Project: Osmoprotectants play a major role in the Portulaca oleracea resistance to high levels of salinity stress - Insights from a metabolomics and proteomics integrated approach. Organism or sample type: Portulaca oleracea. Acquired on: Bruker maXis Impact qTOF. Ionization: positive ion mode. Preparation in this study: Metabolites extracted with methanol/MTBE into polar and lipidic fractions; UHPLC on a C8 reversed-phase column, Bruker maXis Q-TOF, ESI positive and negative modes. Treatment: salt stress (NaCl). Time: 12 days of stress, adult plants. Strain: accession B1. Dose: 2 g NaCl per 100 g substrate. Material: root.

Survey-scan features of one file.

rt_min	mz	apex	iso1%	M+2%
14.75	523.9	1.0e3	-	-
14.76	301.1	1.4e3	-	-
14.76	857.7	1.0e3	-	-
14.77	526.4	8.6e2	-	-
14.77	926.2	8.5e2	-	-
14.78	307.2	1.9e3	-	-
14.78	838.6	1.1e3	-	-
14.78	473.8	1.1e3	-	-
14.78	360.3	9.9e2	-	-
14.78	623.5	8.5e2	-	-
14.79	327.2	1.4e3	-	-
14.79	430.9	9.6e2	-	-
14.79	751.5	9.2e2	-	-
14.79	664.5	9.0e2	-	-
14.80	758.6	8.4e2	-	-
14.82	294.9	2.5e3	-	-
14.82	954.7	1.1e3	-	-
14.83	327.2	1.3e3	-	-
14.83	361.0	1.3e3	-	-
14.83	491.8	1.1e3	-	-
14.83	430.9	8.6e2	-	-
14.84	378.9	9.4e2	-	-
14.85	751.5	9.0e2	-	-
14.86	875.0	9.5e2	-	-
14.87	797.6	9.2e2	-	-
14.88	486.3	9.1e2	-	-
14.91	285.0	1.4e3	-	-
14.91	759.2	1.1e3	-	-
14.91	301.0	1.1e3	-	-
14.92	398.4	1.8e3	-	-
14.92	453.8	1.0e3	-	-
14.93	293.2	1.1e3	-	-
14.93	327.2	1.1e3	-	-
14.93	681.5	1.0e3	-	-
14.94	984.2	1.2e3	-	-
14.94	719.9	8.8e2	-	-
14.95	700.6	1.9e3	-	-
14.95	867.6	1.0e3	-	-
14.96	695.7	2.4e3	38	-
14.96	362.9	1.1e3	-	-
14.96	810.1	8.8e2	-	-
14.97	722.5	9.6e2	-	-
14.97	723.0	8.4e2	-	-
14.99	777.9	8.3e2	-	-
15.00	751.5	8.4e2	-	-
15.01	759.2	1.1e3	-	-
15.01	955.2	9.0e2	-	-
15.02	294.9	2.3e3	-	-
15.02	717.6	1.6e3	-	-
15.02	327.1	1.2e3	-	-
15.03	362.9	1.2e3	-	-
15.03	794.7	8.7e2	-	-
15.03	353.3	8.2e2	-	-
15.03	369.4	9.4e2	-	-
15.05	327.2	1.3e3	-	-
15.05	816.9	1.2e3	-	-
15.06	470.3	9.4e2	-	-
15.07	293.2	1.1e3	-	-
15.07	536.4	8.9e2	-	-
15.07	849.7	8.2e2	-	-
15.08	301.1	1.2e3	-	-
15.09	865.7	1.4e3	-	-
15.09	768.7	9.3e2	-	-
15.10	844.7	2.5e3	-	-
15.10	778.2	1.1e3	-	-
15.10	875.0	8.7e2	-	-
15.11	758.9	1.0e3	-	-
15.11	897.1	9.8e2	-	-
15.12	896.6	1.0e3	88	-
15.12	430.9	9.8e2	-	-
15.13	954.7	9.2e2	69	-
15.13	720.2	9.4e2	-	-
15.13	866.7	9.1e2	-	-
15.14	845.7	1.7e3	42	-
15.14	700.6	1.7e3	-	-
15.14	780.7	1.0e3	-	-
15.14	513.8	9.6e2	-	-
15.15	868.1	9.8e2	-	-
15.15	777.9	8.9e2	-	-
15.16	468.4	8.3e2	-	-
15.17	719.9	1.1e3	-	-
15.17	806.7	1.1e3	-	-
15.17	453.8	8.5e2	-	-
15.18	461.4	1.1e3	-	-
15.18	781.1	9.8e2	-	-
15.18	369.3	8.7e2	-	-
15.18	409.4	1.9e3	-	-
15.18	704.6	1.5e3	-	-
15.18	362.9	1.1e3	-	-
15.20	307.2	2.0e3	-	-
15.21	722.5	9.6e2	-	-
15.21	482.4	8.9e2	-	-
15.22	705.6	9.0e2	-	-
15.23	682.6	8.5e2	-	-
15.23	874.6	8.4e2	-	-
15.24	285.0	1.4e3	-	-
15.24	925.7	9.0e2	-	-
15.24	836.6	8.3e2	-	-
15.25	687.6	2.0e3	-	-
15.26	293.2	1.3e3	-	-
15.26	327.2	1.3e3	-	-
15.26	362.9	1.2e3	-	-
15.26	706.7	8.5e2	-	-
15.26	492.9	8.3e2	-	-
15.27	797.9	1.1e3	-	-
15.28	397.4	2.4e3	-	-
15.28	356.9	1.5e3	-	-
15.28	896.7	1.5e3	-	-
15.28	489.8	9.8e2	-	-
15.28	531.9	8.7e2	-	-
15.28	688.6	1.3e3	-	-
15.28	285.0	1.2e3	-	-
15.28	955.2	8.3e2	-	-
15.29	301.1	1.0e3	-	-
15.30	700.7	9.8e2	-	-
15.31	894.7	1.1e3	-	-
15.31	704.6	1.1e3	-	-
15.31	797.6	8.8e2	-	-
15.31	768.7	8.8e2	-	-
15.31	839.1	8.2e2	-	-
15.32	780.6	9.9e2	-	-
15.32	867.6	9.4e2	-	-
15.33	409.4	1.9e3	-	-
15.33	923.0	1.2e3	-	-
15.33	739.9	8.3e2	-	-
15.34	397.4	2.4e3	-	-
15.34	717.6	8.3e2	-	-
15.35	874.9	9.5e2	-	-
15.35	301.1	9.2e2	-	-
15.36	926.2	8.7e2	-	-
15.38	409.4	1.4e3	-	-
15.38	729.6	9.9e2	-	-
15.38	768.7	9.0e2	-	-
15.38	623.1	8.7e2	-	-
15.38	482.4	9.5e2	-	-
15.40	294.9	2.4e3	-	-
15.40	664.5	9.5e2	-	-
15.41	902.7	1.3e3	-	-
15.41	683.7	1.1e3	-	-
15.41	409.4	1.0e3	-	-
15.42	441.3	1.1e3	-	-
15.43	339.3	1.4e3	-	-
15.43	301.0	1.0e3	-	-
15.43	491.8	9.1e2	-	-
15.43	954.7	8.8e2	-	-
15.44	682.7	1.9e3	-	-
15.44	897.1	8.7e2	-	-
15.46	794.7	1.7e3	63	-
15.46	369.4	1.2e3	-	-
15.46	838.6	9.7e2	-	-
15.47	327.2	1.1e3	-	-
15.47	815.7	1.0e3	79	-
15.47	430.9	8.6e2	-	-
15.47	901.7	2.0e3	-	-
15.47	894.3	8.3e2	-	-
15.48	397.4	1.8e3	-	-
15.48	903.7	1.1e3	-	-
15.48	859.8	9.6e2	-	-
15.48	701.2	8.9e2	-	-
15.49	293.2	9.2e2	-	-
15.50	310.9	1.9e3	-	-
15.50	513.8	9.4e2	-	-
15.50	531.9	9.2e2	-	-
15.50	778.6	8.6e2	-	-
15.51	362.9	1.4e3	-	-
15.51	397.4	1.2e3	-	-
15.52	758.6	1.2e3	-	-
15.52	458.3	8.6e2	-	-
15.52	739.9	8.2e2	-	-
15.52	294.9	2.2e3	-	-
15.52	777.9	9.7e2	-	-
15.52	470.3	8.8e2	-	-
15.54	832.7	1.2e3	73	-
15.56	781.1	1.1e3	-	-
15.56	362.9	1.0e3	-	-
15.56	984.2	8.9e2	-	-
15.57	549.4	1.2e3	-	-
15.57	720.2	9.4e2	-	-
15.57	301.1	1.1e3	-	-
15.57	879.7	1.1e3	-	-
15.57	708.7	1.0e3	-	-
15.57	664.5	9.4e2	-	-
15.57	1013.2	8.9e2	-	-
15.57	700.8	8.8e2	-	-
15.58	858.8	1.3e3	-	-
15.58	719.7	1.3e3	-	-
15.58	680.5	8.9e2	-	-
15.60	430.9	8.5e2	-	-
15.60	1012.7	8.2e2	-	-
15.61	737.7	8.9e2	-	-
15.62	307.2	2.3e3	-	-
15.62	457.3	2.0e3	-	-
15.62	362.9	1.3e3	-	-
15.62	294.9	2.3e3	-	-
15.62	397.4	1.6e3	-	-
15.62	327.2	1.3e3	-	-
15.63	301.1	1.2e3	-	-
15.63	758.9	9.9e2	-	-
15.63	424.9	8.2e2	-	-
15.64	778.2	8.8e2	-	-
15.65	665.7	9.9e2	-	-
15.65	816.8	8.5e2	-	-
15.65	353.3	8.4e2	-	-
15.66	955.2	1.1e3	-	-
15.67	388.2	9.2e2	-	-
15.67	839.1	1.0e3	-	-
15.68	307.2	2.4e3	-	-
15.68	897.8	1.1e3	-	-
15.68	458.3	8.8e2	-	-
15.68	473.8	8.8e2	-	-
15.69	301.1	9.2e2	-	-
15.69	700.8	8.8e2	-	-
15.69	780.6	8.8e2	-	-
15.69	825.7	8.4e2	-	-
15.70	285.0	1.5e3	-	-
15.70	918.7	1.4e3	-	-
15.71	897.8	1.3e3	-	-
15.71	816.9	9.6e2	-	-
15.72	841.7	1.6e3	-	-
15.73	820.7	2.5e3	-	-
15.73	362.9	1.5e3	-	-
15.73	327.0	1.1e3	-	-
15.74	433.3	1.1e3	-	-
15.75	327.2	1.5e3	-	-
15.76	923.0	8.9e2	-	-
15.76	654.3	8.4e2	-	-
15.77	700.6	9.5e2	-	-
15.77	842.7	9.2e2	-	-
15.77	290.2	9.0e2	-	-
15.77	875.0	8.4e2	-	-
15.77	681.5	1.4e3	-	-
15.77	397.4	9.8e2	-	-
15.77	778.2	9.2e2	-	-
15.78	821.7	1.4e3	-	-
15.78	901.7	9.7e2	-	-
15.79	307.2	2.0e3	-	-
15.79	897.1	8.7e2	-	-
15.79	983.7	8.4e2	-	-
15.80	897.8	1.8e3	-	-
15.80	436.3	1.6e3	-	-
15.81	327.2	1.2e3	-	-
15.81	926.2	1.1e3	-	-
15.81	780.6	1.0e3	-	-
15.82	294.9	1.9e3	-	-
15.82	839.1	9.5e2	-	-
15.82	470.3	8.5e2	-	-
15.82	293.2	1.2e3	-	-
15.82	809.6	9.4e2	-	-
15.82	855.6	8.9e2	-	-
15.84	868.7	8.6e2	-	-
15.86	867.6	9.3e2	-	-
15.86	491.8	9.2e2	-	-
15.87	868.1	8.6e2	-	-
15.87	306.9	1.1e3	-	-
15.88	307.2	1.8e3	-	-
15.88	797.9	1.0e3	-	-
15.88	797.6	9.9e2	-	-
15.89	868.7	1.2e3	-	-
15.89	361.0	1.1e3	-	-
15.89	297.2	8.9e2	-	-
15.90	369.3	1.2e3	-	-
15.90	758.2	8.4e2	-	-
15.91	362.9	1.5e3	-	-
15.92	301.1	1.3e3	-	-
15.92	739.2	9.9e2	-	-
15.92	681.2	8.8e2	-	-
15.92	664.5	9.5e2	-	-
15.92	897.7	8.2e2	-	-
15.93	457.3	2.1e3	-	-
15.93	838.6	1.0e3	-	-
15.94	846.8	2.6e3	-	-
15.94	781.1	9.0e2	-	-
15.95	362.9	1.3e3	-	-
15.95	905.7	9.8e2	-	-
15.96	523.9	8.6e2	-	-
15.97	369.3	1.2e3	-	-
15.97	430.9	1.0e3	-	-
15.97	353.3	9.4e2	-	-
15.97	884.8	1.2e3	-	-
15.97	301.1	9.6e2	-	-
15.98	285.0	1.3e3	-	-
15.98	461.4	1.1e3	-	-
15.98	739.2	1.1e3	-	-
16.00	307.2	2.0e3	-	-
16.00	874.7	2.0e3	-	-
16.00	739.5	9.2e2	-	-
16.00	839.1	8.2e2	-	-
16.01	896.7	1.0e3	-	-
16.02	1013.2	9.1e2	-	-
16.02	719.9	8.5e2	-	-
16.02	397.3	8.3e2	-	-
16.02	301.1	1.4e3	-	-
16.03	848.8	2.1e3	-	-
16.03	378.9	1.1e3	-	-
16.03	369.3	1.0e3	-	-
16.04	768.7	1.4e3	-	-
16.04	482.4	9.6e2	-	-
16.05	457.3	2.1e3	-	-
16.05	362.9	1.2e3	-	-
16.05	923.0	1.1e3	-	-
16.05	424.9	8.7e2	-	-
16.05	535.5	8.6e2	-	-
16.06	720.2	9.0e2	-	-
16.07	345.1	1.6e3	-	-
16.07	808.7	2.0e3	-	-
16.07	307.2	1.9e3	-	-
16.07	327.2	1.6e3	-	-
16.08	771.6	2.2e3	-	-
16.09	882.7	1.3e3	-	-
16.09	789.6	8.9e2	-	-
16.09	664.5	8.3e2	-	-
16.10	471.8	1.7e3	-	-
16.10	453.8	1.3e3	-	-
16.10	489.8	9.3e2	-	-
16.10	838.6	8.6e2	72	-
16.11	885.7	1.1e3	-	-
16.11	430.2	9.8e2	-	-
16.12	869.7	1.5e3	50	-
16.12	681.5	1.1e3	-	-
16.12	772.6	1.1e3	-	-
16.12	301.1	9.0e2	-	-
16.14	875.8	1.6e3	-	-
16.14	505.9	1.0e3	-	-
16.14	327.2	9.9e2	-	-
16.15	868.7	2.0e3	-	-
16.15	901.7	1.3e3	83	-
16.16	308.2	8.9e2	-	-
16.17	855.7	8.6e2	-	-
16.17	1071.8	8.3e2	-	-
16.17	897.7	8.2e2	-	-
16.17	809.7	1.3e3	-	-
16.17	327.1	1.1e3	-	-
16.18	867.7	2.4e3	-	-
16.20	817.6	8.6e2	-	-
16.20	458.3	8.5e2	-	-
16.20	470.3	8.2e2	-	-
16.21	307.2	2.1e3	-	-
16.21	758.9	9.7e2	-	-
16.21	378.9	8.8e2	-	-
16.21	751.5	8.6e2	-	-
16.22	361.0	1.6e3	-	-
16.22	829.7	1.2e3	-	-
16.22	839.7	1.1e3	-	-
16.22	682.7	1.4e3	-	-
16.22	923.0	9.3e2	-	-
16.23	327.2	1.3e3	-	-
16.23	301.1	1.1e3	-	-
16.24	587.4	1.2e3	-	-
16.24	810.1	8.9e2	-	-
16.25	285.0	1.3e3	-	-
16.27	369.3	1.4e3	-	-
16.27	780.6	1.1e3	-	-
16.27	954.7	8.6e2	-	-
16.27	816.9	8.2e2	-	-
16.27	491.8	9.0e2	-	-
16.27	388.1	9.0e2	-	-
16.28	293.2	1.3e3	-	-
16.28	778.2	1.1e3	-	-
16.28	836.3	1.0e3	-	-
16.28	896.7	9.4e2	-	-
16.28	722.5	8.9e2	-	-
16.28	955.2	8.8e2	-	-
16.28	700.8	8.5e2	-	-
16.28	522.6	8.3e2	-	-
16.29	739.9	8.3e2	-	-
16.30	834.8	2.6e3	69	-
16.31	855.7	1.7e3	-	-
16.32	797.9	9.5e2	-	-
16.32	720.2	8.9e2	-	-
16.32	430.9	8.7e2	-	-
16.32	297.2	8.6e2	-	-
16.32	301.1	9.7e2	-	-
16.33	430.2	1.1e3	-	-
16.33	809.7	1.1e3	78	-
16.33	308.2	1.0e3	-	-
16.33	894.7	9.8e2	-	-
16.33	836.8	8.3e2	-	-
16.34	922.9	1.1e3	-	-
16.35	563.6	9.8e2	-	-
16.36	856.7	1.2e3	-	-
16.36	809.7	1.1e3	-	-
16.36	758.9	9.5e2	-	-
16.36	868.1	8.7e2	-	-
16.37	369.3	1.3e3	-	-
16.37	458.3	9.6e2	-	-
16.38	817.7	1.4e3	-	-
16.39	301.1	1.2e3	-	-
16.40	294.9	2.6e3	-	-
16.40	719.9	8.7e2	-	-
16.41	739.8	9.8e2	-	-
16.42	861.8	1.1e3	-	-
16.42	801.7	9.2e2	-	-
16.42	470.3	9.0e2	-	-
16.42	796.7	2.2e3	-	-
16.42	797.7	1.8e3	-	-
16.42	362.9	1.3e3	-	-
16.43	307.2	2.0e3	-	-
16.43	293.2	1.2e3	-	-
16.44	920.7	2.5e3	-	-
16.44	904.7	1.2e3	-	-
